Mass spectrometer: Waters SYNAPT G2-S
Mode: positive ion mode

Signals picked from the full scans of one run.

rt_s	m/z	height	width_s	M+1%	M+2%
7	159.024	8.4e2	10	-	-
7	149.014	8.0e2	9	-	-
7	137.083	7.0e2	9	-	-
8	83.015	7.3e2	10	-	-
9	522.595	1.1e3	9	-	-
9	379.161	7.1e2	7	-	-
9	154.951	7.0e2	5	-	-
9	66.019	6.8e2	7	-	-
10	252.945	5.5e2	7	-	-
13	170.929	1.3e3	9	-	-
13	241.883	1.2e3	5	-	-
13	337.198	9.8e2	10	-	-
13	286.894	9.8e2	8	-	-
13	469.350	9.7e2	8	-	-
13	130.967	9.2e2	7	-	-
13	269.136	7.1e2	8	-	-
14	186.923	1.6e3	9	-	-
14	152.119	7.8e2	7	-	-
14	134.943	7.8e2	5	-	-
14	691.493	7.2e2	6	-	-
14	244.908	6.5e2	8	-	-
15	595.175	1.1e3	10	-	-
15	376.844	7.4e2	5	-	-
15	175.149	6.9e2	9	-	-
16	114.092	7.3e2	4	-	-
16	689.532	6.6e2	9	-	-
17	411.142	1.5e3	23	-	-
18	286.846	1.1e3	12	-	-
18	425.325	9.0e2	6	-	-
18	451.160	8.3e2	9	-	-
19	420.187	1.3e3	13	-	-
22	365.275	3.3e3	10	-	-
22	203.107	3.0e3	8	-	-
22	345.202	1.8e3	8	-	-
22	384.237	1.7e3	18	-	-
22	237.148	1.6e3	5	-	-
22	635.147	1.4e3	5	-	-
22	707.166	1.4e3	6	-	-
22	308.222	1.3e3	8	-	-
23	182.902	2.0e5	7	1	-
23	89.465	5.7e4	8	-	-
23	315.193	4.7e4	7	19	-
23	437.192	4.1e4	8	30	5
23	453.166	3.4e4	8	29	13
23	244.263	3.4e4	8	18	-
23	215.054	2.8e4	6	20	-
23	415.210	2.3e4	8	27	-
23	301.141	2.0e4	8	17	-
23	355.069	2.0e4	9	37	21
23	180.902	2.0e4	7	-	-
23	363.213	2.0e4	8	27	-
23	288.289	1.4e4	7	20	-
23	309.204	1.4e4	8	22	-
23	219.175	1.4e4	9	23	-
23	377.163	1.3e4	7	22	-
23	219.187	1.3e4	7	13	-
23	485.111	1.3e4	9	50	35
23	107.049	1.2e4	8	-	-
23	272.294	1.1e4	8	23	-
23	119.086	1.1e4	8	12	-
23	312.860	1.1e4	8	-	-
23	393.135	1.1e4	7	26	-
23	411.092	1.1e4	8	34	28
23	98.471	1.0e4	9	-	-
23	166.083	1.0e4	7	22	-
23	281.051	9.9e3	10	27	19
23	277.179	9.6e3	8	25	-
23	172.874	9.6e3	8	-	-
23	149.060	8.9e3	8	-	-
23	109.979	8.6e3	7	-	-
23	347.182	8.5e3	7	22	-
23	88.966	8.4e3	8	-	-
23	295.194	8.4e3	9	17	-
23	475.104	8.1e3	6	-	-
23	153.908	8.1e3	7	-	-
23	281.211	7.4e3	8	-	-
23	205.122	6.9e3	8	-	-
23	196.918	6.4e3	8	-	-
23	559.129	6.4e3	8	49	39
23	371.100	6.3e3	9	34	-
23	221.117	5.8e3	8	-	-
23	214.554	5.7e3	4	-	-
23	152.907	5.7e3	8	-	-
23	163.112	5.7e3	8	-	-
23	328.832	5.7e3	7	-	-
23	151.908	5.3e3	7	-	-
23	501.085	5.1e3	10	49	51
23	304.285	5.1e3	8	-	-
23	331.188	4.9e3	8	-	-
23	341.016	4.8e3	8	-	-
23	323.225	4.8e3	10	-	-
23	445.119	4.7e3	9	37	-
23	87.966	4.5e3	8	-	-
23	175.088	4.4e3	7	-	-
23	207.032	4.4e3	9	-	-
23	316.321	4.0e3	8	-	-
23	327.095	3.9e3	9	-	-
23	271.263	3.8e3	8	-	-
23	311.166	3.7e3	8	-	-
23	214.054	3.7e3	4	-	-
23	209.117	3.7e3	7	-	-
23	291.195	3.6e3	8	-	-
23	237.112	3.5e3	9	-	-
23	279.195	3.5e3	8	-	-
23	238.122	3.4e3	7	-	-
23	352.193	3.3e3	8	-	-
23	363.156	3.3e3	7	-	-
23	249.185	3.2e3	7	-	-
23	253.143	3.2e3	7	-	-
23	209.154	3.2e3	8	-	-
23	147.080	3.2e3	7	-	-
23	179.107	3.2e3	9	-	-
23	250.890	3.2e3	7	-	-
23	326.231	3.0e3	9	-	-
23	240.232	3.0e3	8	-	-
23	223.063	3.0e3	9	-	-
23	118.065	3.0e3	10	-	-
23	460.268	2.9e3	9	-	-
23	299.294	2.9e3	8	-	-
23	425.147	2.9e3	6	-	-
23	269.099	2.8e3	8	-	-
23	434.304	2.8e3	7	-	-
23	178.607	2.8e3	6	-	-
23	293.176	2.7e3	9	-	-
23	191.144	2.7e3	9	-	-
23	339.197	2.7e3	9	-	-
23	213.554	2.7e3	4	-	-
23	427.066	2.7e3	8	-	-
23	193.122	2.6e3	8	-	-
23	323.185	2.6e3	8	-	-
23	649.122	2.5e3	7	-	-
23	577.101	2.4e3	8	-	-
23	381.250	2.3e3	7	-	-
23	383.107	2.3e3	7	-	-
23	251.043	2.3e3	16	-	-
23	226.929	2.2e3	8	-	-
23	239.127	2.2e3	8	-	-
23	409.175	2.1e3	11	-	-
23	133.102	2.0e3	13	-	-
23	376.298	2.0e3	5	-	-
23	320.243	1.9e3	14	-	-
23	150.907	1.9e3	4	-	-
23	89.967	1.9e3	5	-	-
23	269.138	1.8e3	9	-	-
23	349.198	1.8e3	10	-	-
23	137.913	1.7e3	5	-	-
23	175.112	1.7e3	8	-	-
23	268.882	1.6e3	10	-	-
23	397.197	1.6e3	5	-	-
23	121.065	1.6e3	16	-	-
23	132.077	1.6e3	5	-	-
23	299.220	1.5e3	6	-	-
23	392.138	1.5e3	5	-	-
23	266.998	1.4e3	9	-	-
23	137.060	1.4e3	6	-	-
23	191.107	1.3e3	11	-	-
23	321.243	1.3e3	21	-	-
23	310.859	1.3e3	7	-	-
23	135.080	1.3e3	7	-	-
23	208.033	1.2e3	6	-	-
23	251.162	1.2e3	37	-	-
23	237.079	1.2e3	4	-	-
23	291.102	1.2e3	20	-	-
23	419.239	1.1e3	7	-	-
23	272.879	1.1e3	9	-	-
23	141.071	1.0e3	21	-	-
23	135.117	1.0e3	20	-	-
24	154.908	5.2e4	7	-	-
24	181.903	2.9e4	7	-	-
24	68.952	1.8e4	8	-	-
24	179.903	1.5e4	7	-	-
24	138.913	1.0e4	7	-	-
24	168.923	9.7e3	5	-	-
24	429.088	8.4e3	9	46	35
24	379.187	6.4e3	8	28	-
24	88.465	6.2e3	7	-	-
24	178.902	5.7e3	7	-	-
24	410.802	4.1e3	4	-	-
24	296.882	4.0e3	8	-	-
24	421.167	3.9e3	7	-	-
24	234.873	3.6e3	8	-	-
24	292.202	3.3e3	7	-	-
24	174.871	3.1e3	8	-	-
24	633.149	3.1e3	8	-	-
24	203.143	2.9e3	8	-	-
24	380.223	2.8e3	9	-	-
24	331.166	2.7e3	9	-	-
24	233.072	2.7e3	13	-	-
24	302.831	2.6e3	6	-	-
24	337.074	2.6e3	8	-	-
24	68.452	2.6e3	8	-	-
24	353.192	2.6e3	6	-	-
24	232.883	2.4e3	7	-	-
24	311.860	2.4e3	6	-	-
24	387.193	2.1e3	6	-	-
24	118.984	2.0e3	10	-	-
24	165.055	2.0e3	7	-	-
24	243.069	1.9e3	6	-	-
24	400.378	1.9e3	8	-	-
24	167.923	1.8e3	4	-	-
24	348.274	1.8e3	8	-	-
24	171.873	1.8e3	5	-	-
24	87.465	1.8e3	5	-	-
24	163.039	1.8e3	6	-	-
24	199.892	1.7e3	7	-	-
24	67.952	1.7e3	6	-	-
24	321.132	1.6e3	7	-	-
24	380.846	1.5e3	6	-	-
24	67.452	1.5e3	5	-	-
24	279.217	1.4e3	14	-	-
24	147.117	1.4e3	9	-	-
24	309.860	1.3e3	6	-	-
24	298.878	1.3e3	7	-	-
24	97.471	1.3e3	6	-	-
24	238.938	1.2e3	4	-	-
24	305.109	1.2e3	18	-	-
24	637.303	1.1e3	6	-	-
25	553.391	7.9e3	8	42	-
25	569.362	6.1e3	12	35	-
25	107.476	2.2e3	9	-	-
25	153.066	2.0e3	15	-	-
25	195.933	1.9e3	6	-	-
25	381.225	1.8e3	13	-	-
25	309.045	1.8e3	6	-	-
25	377.109	1.7e3	7	-	-
25	127.980	1.7e3	10	-	-
25	400.174	1.6e3	9	-	-
25	483.111	1.6e3	6	-	-
25	96.971	1.6e3	9	-	-
25	325.009	1.5e3	12	-	-
25	361.135	1.3e3	7	-	-
25	443.079	1.1e3	4	-	-
26	531.406	5.3e3	12	36	-
26	822.479	2.6e3	12	60	-
26	379.702	1.8e3	12	-	-
26	503.106	1.5e3	11	-	-
26	154.975	1.2e3	38	-	-
26	483.368	1.2e3	10	-	-
27	152.980	1.4e3	31	-	-
27	287.064	1.4e3	19	-	-
27	163.076	1.2e3	9	-	-
28	663.449	2.7e4	14	48	13
28	701.405	1.5e4	14	46	18
28	685.431	1.1e4	14	47	14
28	607.387	5.8e3	16	51	-
28	536.162	4.4e3	17	52	37
28	371.715	1.9e3	11	-	-
29	610.180	3.5e3	24	-	-
29	605.307	1.1e3	17	-	-
29	224.911	1.1e3	11	-	-
29	612.187	1.0e3	10	-	-
29	211.064	8.0e2	21	-	-
31	519.139	1.5e3	22	-	-
31	463.169	1.1e3	26	-	-
31	330.215	1.0e3	23	-	-
31	321.206	8.5e2	16	-	-
32	369.194	2.0e3	13	-	-
32	615.332	1.8e3	21	-	-
32	600.363	1.4e3	13	-	-
32	410.217	1.2e3	17	-	-
32	436.157	9.6e2	21	-	-
32	396.167	8.5e2	22	-	-
32	507.251	8.5e2	24	-	-
32	148.995	8.3e2	17	-	-
33	553.364	5.2e4	23	36	20
33	515.409	2.5e4	23	37	-
33	521.418	1.8e3	23	-	-
33	347.222	1.4e3	12	-	-
33	379.214	1.3e3	9	-	-
33	551.494	1.2e3	17	-	-
34	537.390	1.5e5	23	33	12
34	385.169	4.1e3	23	27	-
34	369.190	2.0e3	13	-	-
34	521.414	1.9e3	8	-	-
34	143.016	1.7e3	23	-	-
34	551.625	1.1e3	11	-	-
34	282.277	9.7e2	21	-	-
34	136.921	9.3e2	25	-	-
34	367.171	8.4e2	9	-	-
35	583.384	1.6e3	20	-	-
35	264.894	1.0e3	10	-	-
35	250.118	1.0e3	7	-	-
35	97.076	8.7e2	10	-	-
35	603.529	8.6e2	13	-	-
35	252.943	8.5e2	8	-	-
35	242.965	7.9e2	23	-	-
35	88.014	7.6e2	9	-	-
35	130.933	7.5e2	8	-	-
36	329.212	5.3e3	23	-	-
36	517.413	3.2e3	19	-	-
36	457.285	2.0e3	15	-	-
36	344.872	1.1e3	9	-	-
36	429.293	1.1e3	25	-	-
36	381.173	1.0e3	8	-	-
36	593.127	9.6e2	18	-	-
36	245.909	9.6e2	17	-	-
36	191.105	9.1e2	14	-	-
36	234.929	8.3e2	11	-	-
37	638.600	1.2e3	14	-	-
37	313.212	1.1e3	8	-	-
37	282.048	9.9e2	8	-	-
37	522.421	7.7e2	10	-	-
38	204.883	1.6e3	19	-	-
38	437.258	1.5e3	20	-	-
38	402.354	9.8e2	11	-	-
38	353.194	9.5e2	7	-	-
38	276.887	8.8e2	12	-	-
38	132.931	8.4e2	18	-	-
38	66.018	8.3e2	5	-	-
38	292.863	7.5e2	9	-	-
38	610.572	7.1e2	12	-	-
40	124.024	9.7e2	22	-	-
40	141.070	7.8e2	7	-	-
41	295.191	2.2e3	8	-	-
41	274.893	7.2e2	14	-	-
41	172.094	6.9e2	11	-	-
41	187.002	6.5e2	20	-	-
41	149.013	6.1e2	7	-	-
42	228.932	1.4e3	29	-	-
42	703.542	1.1e3	8	-	-
42	691.487	8.6e2	19	-	-
42	693.173	7.8e2	20	-	-
42	717.554	6.9e2	6	-	-
42	383.240	6.4e2	17	-	-
43	327.219	9.2e2	13	-	-
43	339.196	8.4e2	13	-	-
43	329.278	7.3e2	11	-	-
43	509.453	6.6e2	9	-	-
44	431.219	1.9e3	22	-	-
44	381.249	1.1e3	8	-	-
44	595.171	8.3e2	16	-	-
46	250.116	1.4e3	15	-	-
46	432.219	9.5e2	14	-	-
46	279.230	7.6e2	12	-	-
46	140.081	7.1e2	9	-	-
47	357.065	9.0e2	21	-	-
48	188.905	1.6e3	10	-	-
48	491.280	1.5e3	28	-	-
48	318.861	8.8e2	7	-	-
48	263.236	8.7e2	9	-	-
48	186.007	7.0e2	10	-	-
52	137.082	8.1e2	7	-	-
53	495.241	1.3e3	22	-	-
53	467.371	9.4e2	8	-	-
53	125.964	6.6e2	11	-	-
